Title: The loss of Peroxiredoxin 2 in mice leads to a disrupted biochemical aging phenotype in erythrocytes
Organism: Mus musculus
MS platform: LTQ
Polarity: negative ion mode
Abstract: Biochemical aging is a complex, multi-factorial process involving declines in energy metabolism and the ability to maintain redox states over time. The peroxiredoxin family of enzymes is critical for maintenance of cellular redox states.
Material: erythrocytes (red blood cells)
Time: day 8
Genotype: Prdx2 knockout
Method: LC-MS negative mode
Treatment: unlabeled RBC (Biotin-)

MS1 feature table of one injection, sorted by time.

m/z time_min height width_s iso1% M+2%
326.9 4.81 1.7e3 11 - -
439.9 4.81 1.7e3 6 - -
435.7 4.81 1.6e3 5 - -
575.2 4.81 1.3e3 2 - -
688.3 4.81 1.2e3 5 - -
413.7 4.81 1.2e3 8 - -
859.7 4.81 1.1e3 2 - -
105.8 4.81 3.3e3 5 - -
208.2 4.81 2.2e3 5 - -
373.4 4.81 2.2e3 4 - -
264.8 4.81 1.9e3 3 - -
427.2 4.81 1.6e3 5 - -
478.8 4.81 1.5e3 6 - -
542.6 4.81 1.5e3 5 - -
491.6 4.81 1.4e3 6 - -
392.0 4.81 1.3e3 3 - -
390.6 4.81 1.0e3 4 - -
311.1 4.82 1.3e4 2 - -
312.4 4.82 6.8e3 10 - -
441.5 4.82 4.1e3 3 - -
192.1 4.82 2.5e3 4 - -
460.6 4.82 1.5e3 9 - -
454.6 4.82 1.4e3 4 - -
458.5 4.82 1.2e3 8 - -
485.5 4.82 1.1e3 10 - -
379.9 4.83 6.9e3 2 26 -
440.5 4.83 5.6e3 13 - -
382.0 4.83 3.4e3 2 33 -
443.5 4.83 2.5e3 3 48 -
442.6 4.83 2.3e3 2 - -
385.3 4.83 1.9e3 4 - -
384.1 4.83 1.9e3 5 - -
357.5 4.83 1.5e3 5 - -
661.7 4.83 1.4e3 3 - -
445.5 4.83 1.4e3 2 - -
564.4 4.83 1.3e3 4 - -
607.0 4.83 1.3e3 6 - -
526.3 4.83 1.1e3 3 - -
315.3 4.84 4.5e3 3 - -
298.6 4.84 4.4e3 2 - -
400.9 4.84 2.4e3 17 - -
419.4 4.84 1.9e3 5 38 -
268.4 4.84 1.8e3 6 - -
387.7 4.84 1.5e3 8 - -
628.8 4.84 1.4e3 4 - -
272.4 4.84 1.4e3 2 - -
409.8 4.84 1.3e3 7 - -
262.2 4.84 1.2e3 2 - -
376.1 4.84 1.0e3 5 - -
299.3 4.85 1.4e4 2 18 9
456.6 4.85 2.2e3 7 46 -
196.1 4.85 2.0e3 21 - -
204.2 4.85 1.9e3 6 - -
416.6 4.85 1.8e3 6 - -
384.8 4.85 1.5e3 4 - -
858.9 4.85 1.4e3 4 61 -
518.5 4.85 1.3e3 3 - -
652.1 4.85 1.0e3 6 - -
500.6 4.85 1.4e3 2 - -
508.7 4.85 1.3e3 4 - -
671.2 4.85 1.0e3 3 - -
266.4 4.86 5.9e3 2 - -
417.9 4.86 3.3e3 9 - -
272.9 4.86 3.2e3 2 - -
265.2 4.86 2.6e3 3 - -
407.6 4.86 2.1e3 2 - -
502.5 4.86 2.0e3 5 35 -
392.7 4.86 1.9e3 9 - -
481.6 4.86 1.2e3 5 - -
355.2 4.86 1.1e3 4 - -
514.6 4.86 1.0e3 4 - -
238.1 4.87 4.2e3 2 - -
429.5 4.87 2.2e3 5 - -
501.9 4.87 2.0e3 5 - -
585.8 4.87 1.4e3 5 59 -
437.8 4.87 1.2e3 4 - -
412.7 4.87 1.2e3 10 - -
574.2 4.87 1.2e3 8 - -
345.5 4.88 1.2e4 2 19 -
344.5 4.88 9.3e3 2 - -
343.5 4.88 9.0e3 2 - -
342.5 4.88 5.3e3 2 - -
440.4 4.88 3.4e3 4 - -
341.5 4.88 3.1e3 2 - -
339.4 4.88 3.0e3 2 - -
572.2 4.88 2.4e3 2 36 -
450.3 4.88 1.6e3 8 - -
548.5 4.88 1.5e3 4 - -
395.5 4.88 1.3e3 6 - -
405.9 4.88 1.1e3 3 - -
333.6 4.88 3.4e3 8 - -
325.4 4.88 2.0e3 5 - -
372.5 4.88 1.5e3 9 - -
575.3 4.88 1.5e3 3 - -
407.0 4.88 1.3e3 3 - -
323.4 4.88 1.3e3 3 - -
277.2 4.89 9.1e3 5 27 -
326.2 4.89 2.3e3 7 - -
206.2 4.89 1.8e3 4 - -
280.2 4.89 1.8e3 4 - -
353.1 4.89 1.7e3 4 - -
487.5 4.89 1.4e3 7 - -
323.2 4.89 1.3e3 4 - -
648.8 4.89 1.1e3 4 - -
420.6 4.89 1.0e3 4 - -
516.2 4.90 3.2e3 3 29 -
272.6 4.90 2.0e3 4 - -
586.3 4.90 1.5e3 4 - -
436.3 4.90 1.1e3 5 - -
378.6 4.90 1.1e3 5 - -
411.7 4.90 1.1e3 4 - -
348.5 4.90 1.0e3 4 - -
804.2 4.90 1.0e3 2 - -
685.4 4.91 2.1e3 5 - -
350.4 4.91 1.2e3 5 - -
542.3 4.91 2.6e3 5 - -
216.2 4.91 2.0e3 16 - -
580.4 4.91 1.2e3 8 - -
354.1 4.91 1.0e3 5 - -
181.1 4.92 4.0e3 17 - -
461.2 4.92 2.7e3 3 - -
442.4 4.92 2.7e3 2 - -
176.1 4.92 2.6e3 2 - -
562.4 4.92 2.5e3 3 - -
458.9 4.92 2.3e3 1 - -
568.3 4.92 1.9e3 2 - -
258.9 4.92 1.7e3 6 - -
613.1 4.92 1.6e3 3 - -
540.3 4.92 1.5e3 1 - -
351.7 4.92 1.3e3 4 - -
921.5 4.92 1.3e3 2 - -
397.4 4.92 1.3e3 3 - -
702.6 4.92 1.2e3 3 - -
578.7 4.92 1.2e3 8 - -
522.3 4.92 1.2e3 4 - -
550.9 4.92 1.2e3 3 - -
820.0 4.92 1.1e3 6 - -
279.2 4.93 7.1e3 3 - -
327.2 4.93 4.3e3 2 - -
482.4 4.93 4.0e3 3 - -
320.6 4.93 3.7e3 3 - -
436.9 4.93 3.7e3 3 - -
365.1 4.93 2.9e3 2 - -
414.9 4.93 2.8e3 3 - -
485.8 4.93 2.6e3 2 - -
274.3 4.93 2.3e3 3 - -
510.7 4.93 2.2e3 2 - -
495.4 4.93 2.2e3 2 - -
844.1 4.93 2.1e3 3 - -
678.2 4.93 1.8e3 2 - -
492.7 4.93 1.4e3 4 - -
537.3 4.93 1.4e3 4 - -
630.0 4.93 1.3e3 5 - -
235.3 4.93 1.4e4 2 - -
691.3 4.93 5.3e3 2 - -
302.8 4.93 4.9e3 2 - -
686.4 4.93 3.8e3 3 - -
249.2 4.93 3.7e3 3 - -
606.0 4.93 3.3e3 5 - -
210.1 4.93 3.2e3 3 - -
468.1 4.93 3.2e3 3 - -
501.3 4.93 3.0e3 2 - -
427.5 4.93 2.9e3 3 - -
337.1 4.93 2.8e3 2 - -
110.3 4.93 2.6e3 3 - -
308.8 4.93 2.6e3 7 - -
490.6 4.93 2.6e3 4 - -
396.3 4.93 2.5e3 16 - -
448.9 4.93 2.4e3 2 - -
234.2 4.93 2.3e3 3 - -
385.2 4.93 2.3e3 5 - -
303.7 4.93 2.3e3 2 - -
511.7 4.93 2.3e3 2 - -
588.5 4.93 2.2e3 2 - -
296.2 4.93 2.0e3 2 - -
578.1 4.93 1.9e3 4 - -
584.3 4.93 1.7e3 2 - -
445.5 4.93 1.6e3 3 - -
438.8 4.93 1.6e3 4 - -
889.5 4.93 1.4e3 3 - -
730.7 4.93 1.4e3 3 - -
593.3 4.93 1.3e3 5 60 -
251.8 4.94 9.9e3 3 - -
250.1 4.94 7.1e3 3 - -
130.3 4.94 5.3e3 2 - -
264.9 4.94 4.1e3 2 - -
407.7 4.94 3.2e3 2 - -
651.9 4.94 2.8e3 2 - -
564.0 4.94 2.5e3 3 - -
335.9 4.94 2.1e3 2 - -
607.8 4.94 2.0e3 3 - -
484.8 4.94 2.0e3 2 - -
248.2 4.94 1.9e3 3 - -
697.1 4.94 1.5e3 2 - -
759.4 4.94 1.2e3 2 - -
412.4 4.94 1.2e3 3 - -
291.3 4.94 1.1e3 2 - -
709.6 4.94 1.1e3 2 - -
635.1 4.94 1.0e3 2 - -
376.3 4.95 5.3e3 4 23 -
